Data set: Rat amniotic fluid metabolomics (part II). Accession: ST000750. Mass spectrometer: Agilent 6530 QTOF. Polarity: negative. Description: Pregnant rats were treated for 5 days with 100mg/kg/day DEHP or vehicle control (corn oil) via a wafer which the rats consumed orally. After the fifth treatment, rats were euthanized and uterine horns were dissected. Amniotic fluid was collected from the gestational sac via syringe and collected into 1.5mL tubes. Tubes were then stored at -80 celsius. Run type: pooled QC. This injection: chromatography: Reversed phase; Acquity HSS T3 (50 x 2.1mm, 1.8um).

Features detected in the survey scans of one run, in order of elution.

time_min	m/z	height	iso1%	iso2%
23.65	762.575	1.6e3	60	-
23.65	752.540	1.3e3	45	56
23.65	113.989	9.5e2	-	-
23.66	405.296	1.1e3	-	-
23.66	467.267	9.4e2	-	-
23.67	722.497	3.1e3	47	20
23.68	233.861	1.3e3	-	-
23.68	652.456	9.4e2	62	-
23.70	362.942	1.4e3	36	-
23.70	148.932	1.2e3	-	-
23.70	576.861	1.1e3	-	-
23.70	179.841	9.8e2	-	-
23.70	735.522	4.0e3	43	49
23.70	906.617	2.6e3	59	-
23.70	896.590	2.2e3	50	55
23.70	875.508	1.6e3	45	-
23.70	162.932	1.3e3	-	-
23.70	165.897	1.3e3	-	-
23.71	813.537	3.0e3	53	16
23.71	881.524	1.2e3	54	-
23.71	174.868	1.2e3	-	-
23.71	943.497	1.2e3	-	-
23.71	279.869	9.8e2	-	-
23.72	803.518	1.1e3	-	-
23.73	173.926	3.7e3	-	-
23.73	218.955	1.4e3	-	-
23.74	127.871	1.1e3	-	-
23.74	557.457	1.0e3	38	-
23.74	187.874	9.3e2	-	-
23.75	215.869	1.4e3	-	-
23.75	818.559	9.9e2	-	-
23.77	269.839	9.7e2	-	-
23.78	748.515	4.5e3	39	-
23.78	232.917	1.4e3	-	-
23.80	197.809	9.8e2	-	-
23.80	733.550	2.5e3	43	-
23.80	363.326	1.2e3	-	-
23.80	753.533	1.2e3	-	-
23.80	174.869	1.1e3	-	-
23.81	831.550	1.3e3	36	-
23.81	323.212	1.0e3	-	-
23.82	164.837	1.9e3	-	-
23.82	300.902	1.0e3	-	-
23.83	316.944	9.5e2	-	-
23.84	421.410	1.2e3	-	-
23.85	102.945	2.8e3	-	-
23.85	381.257	9.8e2	-	-
23.86	798.529	3.4e3	49	-
23.86	802.546	1.2e3	62	42
23.88	812.551	2.7e3	55	18
23.90	774.529	4.4e3	48	17
23.91	570.844	1.0e3	-	-
23.91	550.864	1.0e3	-	-
23.92	794.554	2.1e3	54	-
23.92	165.893	1.3e3	-	-
23.93	848.545	1.2e3	71	-
23.94	233.863	1.1e3	-	-
23.94	187.873	9.7e2	-	-
23.95	304.913	2.5e3	-	-
23.95	490.216	9.5e2	-	-
23.95	479.184	9.4e2	-	-
23.96	378.918	2.1e3	-	-
23.96	175.957	1.2e3	-	-
23.96	162.931	1.1e3	-	-
23.97	134.864	3.8e3	-	-
23.97	217.866	1.1e3	-	-
23.97	892.529	1.0e3	-	-
23.97	814.515	1.0e3	-	-
23.98	898.559	1.2e3	-	-
23.98	233.860	1.1e3	-	-
23.99	762.536	1.1e3	63	-
23.99	659.513	1.0e3	-	-
24.00	801.547	1.7e3	58	-
24.00	174.867	1.2e3	-	-
24.00	197.808	1.1e3	-	-
24.00	570.466	3.3e3	43	42
24.01	159.947	3.0e3	-	-
24.01	760.553	1.4e3	46	-
24.02	951.526	2.0e3	-	-
24.02	820.569	2.0e3	51	-
24.02	873.511	1.9e3	-	-
24.02	580.496	1.9e3	39	-
24.02	770.579	1.7e3	60	-
24.02	219.953	1.1e3	-	-
24.03	945.512	5.2e3	56	21
24.03	248.963	3.1e3	-	-
24.03	115.955	2.3e3	-	-
24.03	867.500	1.6e3	63	-
24.03	895.500	1.1e3	61	66
24.04	805.526	4.2e3	47	43
24.04	833.516	3.4e3	57	23
24.04	748.808	2.0e3	-	-
24.04	935.483	1.7e3	55	-
24.04	748.895	1.2e3	-	-
24.04	941.493	9.6e2	-	-
24.05	192.928	5.0e3	-	-
24.05	428.187	2.8e3	43	15
24.05	148.931	2.5e3	-	-
24.05	391.288	2.5e3	-	-
24.05	431.195	1.2e3	-	-
